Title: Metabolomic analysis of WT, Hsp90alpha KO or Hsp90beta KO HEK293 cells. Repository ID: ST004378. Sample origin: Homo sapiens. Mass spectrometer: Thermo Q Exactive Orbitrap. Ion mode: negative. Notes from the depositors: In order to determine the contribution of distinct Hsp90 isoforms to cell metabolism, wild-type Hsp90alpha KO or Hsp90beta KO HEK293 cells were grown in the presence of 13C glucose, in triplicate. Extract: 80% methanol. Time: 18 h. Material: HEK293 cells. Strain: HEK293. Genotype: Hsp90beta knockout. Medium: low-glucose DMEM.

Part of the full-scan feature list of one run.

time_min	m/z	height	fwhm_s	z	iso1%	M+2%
0.51	138.020	2.5e6	9	-	-	-
0.71	138.020	2.5e6	27	-	-	-
1.06	112.986	8.6e5	7	-	-	-
1.79	417.322	6.9e6	15	1	25	4
1.83	389.291	3.0e6	16	1	23	4
1.85	138.020	2.7e6	71	-	-	-
1.85	141.017	2.3e6	8	-	-	-
1.85	473.218	6.1e5	16	1	29	5
1.87	265.148	1.3e6	11	1	12	5
1.91	283.264	1.2e7	18	1	20	2
1.93	281.249	1.1e6	17	1	21	14
1.97	255.233	2.8e7	16	1	17	2
1.99	253.217	6.8e5	15	1	18	27
2.02	227.202	6.6e5	16	1	14	-
2.06	141.017	2.4e6	11	-	-	-
2.10	257.176	8.1e5	14	1	17	-
2.38	138.020	2.6e6	24	-	-	-
3.02	138.020	2.5e6	23	-	-	-
3.29	138.020	2.6e6	19	-	-	-
3.34	129.056	1.1e7	46	1	7	1
3.58	138.020	2.6e6	19	-	-	-
3.71	168.067	1.3e6	5	-	-	-
3.86	168.067	3.9e6	16	1	9	1
4.19	115.040	2.2e6	36	1	6	1
4.35	111.020	1.2e6	20	1	5	-
4.96	190.054	2.3e6	21	1	8	7
5.14	138.020	2.6e6	107	-	-	-
5.42	112.052	2.6e6	18	1	5	-
5.70	73.029	7.4e5	25	1	3	-
5.72	128.035	3.6e6	15	-	-	-
5.72	138.020	2.5e6	15	-	-	-
5.85	85.029	1.4e6	20	1	5	-
5.89	305.099	6.7e5	15	1	13	-
5.91	245.078	1.5e6	15	1	11	1
5.91	281.054	1.1e6	17	1	10	29
6.13	112.986	1.1e6	51	-	-	-
6.41	195.044	8.8e5	15	1	4	5
6.41	192.034	6.1e5	15	1	9	7
6.45	112.986	1.1e6	20	-	-	-
6.47	164.072	3.7e7	15	1	10	-
